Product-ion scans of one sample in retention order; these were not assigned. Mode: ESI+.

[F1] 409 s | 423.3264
203.1432 999
95.0860 574
423.3246 400
109.1016 364
217.1588 259
107.0860 189
121.1015 177
119.0859 150
147.1169 149
135.1169 132
81.0705 126
133.1014 126
161.1326 123
123.1171 123
159.1170 112
189.1639 105
137.0962 104
187.1480 100
203.1785 98
201.1638 95
173.1326 94
145.1011 91
93.0703 88
175.1484 86
185.1325 86
149.1327 85
69.0705 84
105.0704 73
204.1466 73
217.1936 64
163.1481 64
205.1588 63
405.3129 62
67.0549 60
199.1482 59
135.0804 57

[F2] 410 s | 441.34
95.0860 999
109.1016 627
81.0705 570
107.0859 442
203.1431 418
123.1171 392
121.1016 380
69.0705 361
137.1326 306
135.1170 273
147.1169 257
149.1332 254
423.3262 251
133.1014 219
119.0855 215
93.0703 198
189.1639 181
83.0861 178
187.1488 177
161.1328 175
138.1361 162
173.1327 161
175.1482 150
96.0893 149
145.1014 143
57.0705 136
201.1633 132
105.0702 129
159.1168 128
215.1789 125
163.1482 119
203.1799 115
67.0550 114
217.1593 107
79.0547 106
191.1798 95

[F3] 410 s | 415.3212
109.1015 999
95.0860 940
135.1170 798
147.1169 707
121.1015 704
107.0859 653
133.1014 582
119.0860 579
81.0705 559
189.1638 464
161.1323 440
149.1328 432
159.1167 406
175.1483 323
121.0650 321
145.1013 320
173.1326 320
93.0704 311
201.1645 308
177.1278 303
195.1378 278
69.0705 276
123.1173 275
89.0601 267
187.1487 257
163.1484 232
105.0701 221
55.0549 193
203.1797 193
83.0860 176
191.1433 162
397.3066 160
67.0549 148
57.0706 144
137.1325 143
99.0443 140

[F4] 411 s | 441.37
95.0860 999
109.1015 854
121.1015 608
81.0705 600
107.0860 559
135.1170 464
149.1328 441
147.1169 394
133.1013 387
119.0859 367
123.1171 361
69.0706 360
161.1327 347
203.1429 319
189.1635 291
93.0703 289
105.0702 271
203.1798 267
191.1798 260
137.1326 250
159.1170 235
201.1643 224
163.1482 217
187.1479 216
175.1480 196
83.0859 186
145.1014 162
173.1323 158
217.1953 154
125.0960 151
204.1827 146
67.0549 141
97.1016 136
110.1049 126
423.3249 126
177.1637 124

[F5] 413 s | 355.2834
355.2819 999
95.0859 543
81.0704 492
109.1016 315
69.0705 288
67.0549 283
121.1013 255
83.0861 217
107.0859 212
133.1011 190
93.0704 177
97.1017 169
135.1167 162
149.1325 152
123.1167 149
161.1321 137
57.0707 128
147.1166 126
119.0858 119
55.0549 116
308.9009 112
163.1485 110
69.0340 108
175.1478 95
245.2268 95
339.9894 84
105.0701 72
263.2368 70
79.0548 68
97.0652 68
137.1325 67
71.0860 58
111.0806 55
258.8632 51
189.1640 49
57.0341 32

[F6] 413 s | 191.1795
191.1795 999
121.1014 875
135.1169 795
95.0860 771
107.0859 473
109.1015 469
69.0705 293
93.0704 258
149.1325 225
83.0861 187
81.0704 138
97.1016 120
123.1170 88
55.0550 71
175.1478 56
79.0549 54
136.1199 53
67.0549 52
133.1013 49
57.0705 44
105.0703 44
96.0892 42
122.1048 41
163.1481 41
147.1167 37
105.9632 33
163.0279 32
119.0856 26
100.9914 25
131.0855 25
111.1171 24
110.1049 23

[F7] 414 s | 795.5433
225.0423 999
189.0059 884
795.5447 817
174.9902 408
279.0893 392
203.0213 363
185.0110 291
333.1533 221
170.9950 193
157.0158 185
223.0266 179
227.0578 175
169.0163 144
334.1551 141
167.0369 139
243.0523 139
335.1532 131
199.0269 129
211.0269 120
64.0730 111
209.0111 106
201.0061 104
183.0318 104
215.0221 103
239.0577 102
237.0421 96
179.0374 92
226.0483 92
193.0529 87
197.0105 85
205.0520 83
213.0424 82
265.0734 82
281.1063 80
197.0477 72
182.9960 68

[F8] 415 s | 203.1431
203.1431 999
147.0805 226
161.0961 196
119.0858 42
147.1169 40
133.1013 39
95.0859 30
188.1194 21
161.1321 19
175.1122 19
109.1014 18
105.0703 18
84.9600 16
135.0806 15
81.0706 14
174.1040 13
148.0836 12
162.1000 12
175.1479 11
107.0859 11
69.0704 10
121.1012 9

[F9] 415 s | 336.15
189.0057 999
174.9901 744
157.0159 538
185.0110 394
191.0006 350
170.9952 324
225.0419 321
169.0160 307
176.9854 242
155.0002 212
140.9847 206
131.0003 202
159.0112 201
203.0214 193
167.0366 174
167.0005 159
191.0361 150
165.0208 142
183.0316 141
227.0382 141
182.9960 135
187.0066 133
143.0001 132
201.0058 132
223.0265 120
199.0265 120
172.9906 117
177.0205 110
209.0113 108
171.0113 108
197.0103 104
215.0205 102
211.0266 99
190.0093 99
151.0054 97
226.0460 94

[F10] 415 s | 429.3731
149.1325 999
95.0860 775
109.1016 582
163.1482 549
121.1014 487
107.0858 421
245.2263 400
135.1169 389
177.1637 386
311.2947 355
81.0705 343
175.1482 334
257.2264 328
123.1170 272
161.1325 256
147.1168 235
189.1639 227
133.1014 227
231.2104 186
217.1952 176
93.0703 165
187.1480 152
119.0857 149
215.1797 149
203.1790 140
69.0706 137
201.1636 122
64.0447 120
137.1324 113
83.0863 108
173.1329 107
67.0548 97
159.1170 96
57.0706 93
64.0409 93
105.0701 89

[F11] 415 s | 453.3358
189.1638 999
175.1482 746
119.0858 548
453.3366 464
187.1479 366
135.1169 365
95.0859 344
121.1014 341
191.1795 332
107.0859 280
109.1015 271
133.1014 269
93.0703 235
147.1167 229
81.0704 203
161.1324 195
203.1792 176
203.1430 166
217.1588 161
201.1638 149
149.1325 147
163.1482 145
105.0702 138
145.1013 129
159.1169 125
173.1327 117
123.1170 113
177.1637 113
217.1947 111
190.1672 103
69.0706 101
215.1792 95
213.1644 93
199.1480 87
83.0862 73
221.1536 68

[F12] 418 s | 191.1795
191.1795 999
95.0860 698
121.1014 685
135.1170 610
107.0859 354
109.1016 351
69.0705 227
93.0704 226
149.1325 160
83.0861 129
81.0704 119
97.1017 94
55.0550 69
123.1169 61
122.1045 49
136.1205 41
79.0547 39
133.1012 38
111.1171 38
96.0895 34
67.0548 32
57.0706 32
163.1481 29
119.0858 24
173.1325 23
105.0701 23
147.1169 21
163.0275 20
108.0892 18

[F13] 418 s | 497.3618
201.1639 999
95.0860 601
191.1796 508
109.1015 442
119.0859 431
159.1169 415
107.0859 372
135.1169 350
121.1014 338
81.0704 324
187.1481 316
133.1012 312
145.1013 289
147.1170 233
161.1327 217
203.1795 212
105.0702 202
123.1172 200
149.1325 200
137.1327 189
173.1325 186
229.1950 186
189.1639 148
93.0705 139
175.1485 126
497.3630 110
199.1476 104
247.1694 104
131.0857 102
202.1674 81
69.0705 81
397.2721 72
163.1481 71
255.2113 71
83.0861 68
217.1954 66

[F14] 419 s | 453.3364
189.1640 999
175.1483 711
119.0859 587
187.1484 441
95.0861 425
121.1015 390
191.1797 357
135.1170 343
133.1014 309
107.0861 304
109.1016 290
161.1326 260
147.1171 249
93.0704 219
201.1637 208
81.0705 202
159.1172 191
203.1793 187
149.1326 178
105.0701 170
145.1013 169
217.1594 167
203.1434 163
163.1484 160
199.1484 141
173.1325 138
123.1170 134
453.3422 129
177.1633 125
213.1630 109
69.0706 109
215.1792 105
171.1172 84
217.1952 83
221.1541 82
190.1669 82

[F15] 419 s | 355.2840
95.0861 999
81.0705 995
355.2824 936
109.1016 700
121.1016 529
69.0706 486
67.0549 475
123.1172 398
83.0862 386
133.1015 325
135.1170 317
107.0859 307
97.1017 300
147.1171 290
245.2266 286
93.0703 281
161.1326 265
149.1328 261
119.0860 221
163.1485 210
57.0707 205
137.1326 196
263.2375 196
175.1485 188
79.0548 187
55.0550 171
189.1636 130
97.0652 126
105.0706 115
111.1170 114
57.0343 108
71.0862 103
151.1484 97
91.0548 95
308.9005 90
111.0809 68

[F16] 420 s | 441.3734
95.0861 999
109.1017 955
121.1017 839
133.1017 770
149.1328 765
135.1171 750
107.0861 693
147.1173 660
203.1802 631
63.9099 603
161.1328 591
123.1172 553
189.1638 552
119.0860 532
81.0707 494
217.1958 407
163.1486 401
159.1170 337
69.0705 317
175.1489 317
187.1485 296
137.1327 281
204.1831 281
205.1594 279
93.0705 254
201.1640 247
191.1803 240
173.1331 225
177.1642 214
190.1681 206
105.0706 202
215.1800 192
135.0809 182
99.0812 178
145.1014 176
163.1123 157

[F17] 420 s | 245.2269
245.2268 999
161.1329 885
133.1016 776
121.1017 736
95.0862 684
81.0706 569
175.1486 560
147.1172 539
93.0705 485
163.1485 450
107.0861 444
119.0860 438
67.0550 388
109.1017 325
91.0548 320
149.1329 318
135.1172 298
105.0705 254
79.0549 247
69.0707 239
189.1643 211
123.1173 181
57.0707 125
83.0862 123
137.1328 120
63.9041 110
203.1797 107
55.0551 85
177.1644 84
151.1484 68
97.1020 67
71.0863 66
162.1363 65
134.1049 54
85.1018 48
176.1521 46

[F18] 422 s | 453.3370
201.1644 999
119.0860 654
187.1486 567
205.1594 449
189.1643 435
173.1330 395
109.1018 366
95.0863 363
159.1172 362
163.1486 338
64.0804 327
145.1014 291
107.0861 286
121.1015 271
133.1017 260
161.1326 244
81.0707 220
147.1172 218
407.3331 217
175.1483 194
203.1804 193
135.1170 171
177.1641 168
229.1591 164
163.1120 163
149.1329 161
93.0706 140
185.1327 135
233.1539 113
219.1749 112
123.1174 107
202.1680 106
105.0703 105
215.1438 104
453.3357 99
69.0705 95

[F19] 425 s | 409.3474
95.0861 999
109.1016 747
107.0860 650
121.1016 602
189.1640 597
177.1640 540
203.1797 528
163.1482 524
81.0705 462
187.1482 445
119.0859 445
135.1170 436
161.1327 404
147.1170 391
133.1014 386
409.3488 379
175.1484 367
123.1172 357
69.0706 317
201.1641 300
191.1798 296
159.1170 294
149.1327 294
93.0705 242
105.0704 237
145.1013 234
173.1328 225
83.0861 202
229.1952 198
231.2113 190
163.1118 171
177.1278 166
285.2211 153
257.2264 150
268.1827 149
217.1953 146

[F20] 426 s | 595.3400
453.2670 999
451.2512 979
449.2360 841
484.2487 775
493.2854 691
436.2274 610
470.2700 383
471.2757 260
467.2418 234
452.2559 226
438.2433 180
454.2733 149
485.2515 146
469.2614 136
450.2406 128
494.2906 124
434.2104 124
299.1306 107
465.2664 90
297.1145 90
435.2128 89
437.2328 88
311.1317 88
447.2215 75
497.2569 71
433.2408 60
418.2161 59
244.0604 49
301.1459 47
472.2793 42
420.2333 42
515.2635 35
89.0603 34
433.1938 27
309.1136 21

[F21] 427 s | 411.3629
163.1484 999
95.0861 917
107.0860 706
121.1015 635
149.1327 633
109.1016 554
189.1641 495
203.1798 462
81.0705 440
177.1641 438
135.1171 412
175.1483 339
123.1171 297
161.1328 281
119.0859 275
133.1015 250
93.0704 235
147.1171 219
191.1796 210
69.0706 199
187.1483 183
411.3641 183
105.0704 167
231.2112 142
201.1638 130
137.1326 120
215.1803 112
83.0862 111
327.0780 109
173.1328 99
159.1170 97
97.1018 94
145.1016 83
164.1517 77
190.1671 76
67.0550 76

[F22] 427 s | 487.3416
469.3332 999
423.3276 606
470.3358 233
381.3174 164
95.0862 156
137.1329 127
424.3305 103
285.1861 93
109.1019 84
359.2230 83
135.1175 82
121.1019 82
81.0707 76
340.2784 75
231.1752 69
123.1173 68
331.1921 67
219.1386 66
149.1332 63
427.3230 63
133.1016 63
189.1648 62
69.0708 61
107.0862 60
119.0861 38
177.1283 38
147.1174 34
83.0864 32
191.1437 28
161.1331 26
191.1806 26
299.2021 25
409.3092 25
382.3214 24
161.0969 24
273.1892 24

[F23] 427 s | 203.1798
203.1799 999
133.1015 664
147.1171 607
119.0859 420
95.0861 333
161.1328 295
105.0704 276
109.1017 266
107.0861 199
121.1016 137
81.0706 122
69.0707 106
175.1488 96
93.0705 92
55.0551 68
84.9603 59
91.0548 58
123.1172 54
135.1171 52
83.0861 51
174.1413 46
145.1015 43
160.1239 41
148.1203 39
134.1047 37
159.1172 35
161.0965 35
67.0549 35
162.1364 30
147.0806 29
57.0707 25
102.0918 24
120.0891 24
97.1018 23
146.1055 21
79.0548 21

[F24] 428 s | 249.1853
189.1640 999
119.0859 335
203.1797 262
133.1014 248
95.0860 217
147.1170 213
135.1171 206
121.1015 194
107.0860 188
232.0760 180
109.1015 157
249.1851 117
93.0705 102
190.1676 94
153.0910 89
204.0809 84
105.0702 82
69.0707 76
105.0340 74
81.0705 70
83.0861 70
193.1225 66
165.0913 62
231.1754 60
55.0551 58
179.1066 57
161.1328 55
123.1174 54
149.1326 52
187.1478 41
139.0755 40
97.1017 37
57.0706 34
161.0964 30
167.1070 29
213.1642 26

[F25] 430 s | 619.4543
619.4519 999
507.4022 109
64.0044 33
508.4073 13
191.1798 11
95.0861 8

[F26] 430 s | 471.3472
453.3367 999
383.3308 819
425.3417 376
454.3406 252
95.0860 207
435.3262 179
384.3337 160
121.1016 155
135.1171 138
109.1017 128
366.2912 111
367.2981 109
133.1013 99
407.3318 94
365.3224 93
426.3458 93
173.1327 92
107.0858 92
81.0704 90
69.0705 83
187.1486 82
119.0858 81
259.2066 79
191.1798 78
123.1171 75
161.0962 70
185.1328 68
189.1643 67
203.1431 66
145.1014 62
159.1172 62
93.0704 61
137.1328 61
161.1329 59
147.1166 57
189.1277 55

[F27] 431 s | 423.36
203.1434 999
147.0806 112
204.1466 87
217.1591 80
95.0861 52
109.1017 50
189.1278 46
205.1591 40
133.1014 35
64.0386 35
187.1485 34
201.1280 33
121.1014 32
119.0859 32
107.0861 31
161.1328 27
159.1169 27
81.0705 25
173.1325 24
135.1172 24
177.1279 24
191.1435 23
123.1171 23
201.1643 23
405.3160 22
147.1170 21

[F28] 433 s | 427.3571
381.3150 999
95.0860 505
109.1015 436
149.1326 373
121.1013 321
107.0859 273
135.1169 264
81.0704 242
69.0705 237
273.2206 213
163.1481 213
187.1479 212
161.1325 210
177.1636 207
123.1170 206
340.2760 206
147.1168 195
382.3180 178
119.0857 172
93.0705 167
175.1483 157
133.1012 141
83.0860 129
159.1167 127
243.1745 123
173.1326 119
201.1637 119
189.1639 112
339.2673 105
229.1953 97
191.1800 94
145.1008 93
57.0706 90
137.1325 90
123.0805 88
255.2108 87

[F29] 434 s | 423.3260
203.1428 999
109.1014 884
95.0858 852
205.1585 707
107.0857 630
81.0703 619
121.1013 619
69.0704 467
119.0856 459
133.1011 436
135.1168 435
123.1169 400
147.1168 394
159.1167 386
187.1480 375
423.3205 350
161.1324 332
175.1481 314
93.0703 299
201.1636 293
145.1009 288
149.1323 285
173.1325 282
189.1636 279
137.1325 231
203.1797 229
105.0702 224
83.0862 200
163.1479 191
215.1789 176
67.0547 170
185.1323 165
83.0496 146
177.1637 140
131.0858 139
147.0807 135

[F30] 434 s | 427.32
381.3149 999
95.0859 529
205.1586 520
109.1014 474
121.1013 350
149.1325 345
135.1168 337
107.0857 332
427.3159 272
81.0704 270
69.0704 225
273.2211 224
123.1169 200
163.1481 199
161.1325 197
340.2757 193
133.1011 181
119.0856 180
177.1637 175
147.1166 171
175.1478 171
243.1741 169
382.3180 151
187.1481 146
189.1632 145
137.1326 140
83.0860 137
173.1323 133
93.0703 126
145.1010 110
57.0705 108
159.1165 102
203.1798 97
67.0547 93
201.1634 92
105.0701 88

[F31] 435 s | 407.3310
187.1480 999
201.1636 976
95.0859 279
109.1014 243
69.0705 216
159.1168 212
145.1011 182
81.0704 174
121.1013 159
107.0857 156
119.0855 146
161.1324 133
123.1169 127
133.1012 113
147.1166 109
135.1167 106
173.1324 105
163.1481 105
149.1326 104
407.3289 96
189.1641 88
83.0860 83
137.1327 80
202.1672 77
57.0705 76
188.1515 74
93.0703 72
213.1629 67
185.1320 66
199.1477 61
105.0700 61
215.1793 61
89.0603 58
217.1585 57
175.1479 55
199.1115 51

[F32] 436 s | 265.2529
69.0706 999
83.0861 938
97.1017 836
95.0860 710
81.0705 616
109.1016 429
55.0550 425
135.1170 416
121.1015 394
57.0707 366
67.0549 364
111.1172 282
71.0862 226
107.0860 224
93.0704 223
149.1326 212
265.2526 204
111.0808 186
247.2419 164
97.0654 160
123.1171 146
85.1017 112
79.0549 105
163.1484 100
125.0964 72
99.0809 72
57.0343 71
85.0655 69
71.0498 62
137.1325 60
151.1485 56
177.1642 54
139.1120 48
83.0498 43
165.1638 43
191.1795 41

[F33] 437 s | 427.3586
205.1602 999
95.0867 126
109.1022 107
163.1492 82
206.1637 77
135.1179 77
121.1023 75
107.0866 70
81.0710 63
149.1336 61
177.1649 60
427.3601 58
123.1180 50
187.1494 48
69.0709 47
133.1021 45
147.1177 44
119.0868 43
93.0708 40
219.1768 39
161.1341 39
83.0867 37
191.1807 32
189.1648 30
175.1496 30
159.1180 28
137.1337 28
105.0711 28
217.1965 25
203.1806 25
67.0552 23
324.3279 22
201.1649 21
131.0864 21

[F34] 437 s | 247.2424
135.1178 999
121.1022 862
95.0866 603
107.0866 572
149.1335 559
81.0710 554
93.0710 550
247.2436 408
109.1023 312
67.0553 311
163.1492 268
201.1652 245
79.0553 230
69.0710 220
83.0866 213
177.1650 149
123.1179 129
57.0710 127
191.1808 122
97.1022 122
55.0553 110
71.0866 89
165.1650 75
137.1336 61
151.1491 58
136.1212 58
122.1055 53
205.1966 52
133.1022 45
85.1022 41
150.1369 40
111.1178 26
96.0900 25
108.0899 25
202.1685 25
145.1021 24

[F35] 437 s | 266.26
69.0710 999
83.0866 930
97.1023 756
95.0866 708
81.0710 632
55.0554 412
109.1023 400
135.1178 362
57.0710 357
67.0553 357
121.1022 357
111.1179 285
93.0710 238
107.0866 223
71.0866 210
149.1336 207
111.0815 166
97.0659 153
123.1178 138
247.2436 120
85.1022 116
79.0554 109
98.1055 105
84.0900 102
70.0743 91
96.0900 90
163.1494 87
266.2576 76
110.1056 69
85.0658 68
136.1213 68
125.0972 66
71.0502 66
82.0743 65
99.0814 62
248.2474 60

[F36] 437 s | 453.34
295.2444 999
107.0867 803
81.0711 772
119.0867 713
189.1652 560
187.1496 453
95.0868 427
133.1025 397
161.1337 366
147.1181 359
163.1496 357
121.1024 354
109.1025 340
201.1654 333
149.1340 281
215.1812 260
105.0710 258
407.3359 258
145.1024 233
175.1494 231
173.1335 227
135.1181 221
341.2505 210
159.1184 204
191.1445 185
203.1811 178
199.1496 175
177.1652 171
229.1973 165
213.1654 159
93.0710 156
69.0348 151
296.2484 144
185.1339 135
123.1179 135
241.1971 130

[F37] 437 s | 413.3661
69.0711 999
57.0711 845
83.0868 814
97.1024 648
71.0868 551
81.0711 516
95.0867 510
55.0554 458
109.1024 316
57.0347 302
85.1024 297
67.0554 279
60.0456 258
121.1024 247
135.1180 214
107.0868 177
396.4235 173
93.0711 155
111.1180 153
149.1339 147
97.0661 128
125.0972 112
123.1180 105
111.0818 86
163.1500 81
139.1130 81
366.4124 80
233.0823 68
79.0555 63
85.0660 51
83.0503 45
71.0503 43
177.1654 37
153.1287 36
137.1335 34
84.0899 33

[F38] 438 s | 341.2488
295.2429 999
119.0861 895
107.0862 560
81.0707 520
95.0862 328
187.1488 315
161.1330 288
201.1645 254
147.1173 247
105.0705 218
189.1645 200
173.1331 163
199.1488 163
341.2461 157
121.1017 156
145.1016 155
109.1018 147
185.1331 141
133.1018 139
163.1485 134
93.0707 123
131.0860 121
296.2460 121
159.1175 117
149.1329 116
79.0551 112
175.1487 104
225.1642 100
213.1644 97
91.0550 84
135.1172 82
67.0551 80
177.1644 76
215.1799 76
57.0708 74
239.1801 74

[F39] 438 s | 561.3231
309.1130 999
351.1237 730
221.0815 634
107.0498 300
233.0816 286
69.0707 121
310.1159 97
247.0608 96
352.1268 81
369.1344 53
81.0706 37
222.0850 36
105.0343 31
165.0186 30
79.0551 28

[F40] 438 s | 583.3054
391.1163 999
255.0633 133
392.1194 110
243.0636 104
373.1049 84
311.1265 75
331.0941 60

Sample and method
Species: Euphorbiaceae
Instrument: Q-Exactive Plus
Preparation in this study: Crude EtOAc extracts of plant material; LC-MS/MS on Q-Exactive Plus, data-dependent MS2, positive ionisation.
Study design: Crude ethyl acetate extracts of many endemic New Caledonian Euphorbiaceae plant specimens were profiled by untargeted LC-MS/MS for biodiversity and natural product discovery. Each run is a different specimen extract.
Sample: material: plant crude extract; extract: ethyl acetate; setting: New Caledonia; method: Q-Exactive Plus, ddMS2, positive mode
Dataset: New Caledonian Euphorbiaceae part2
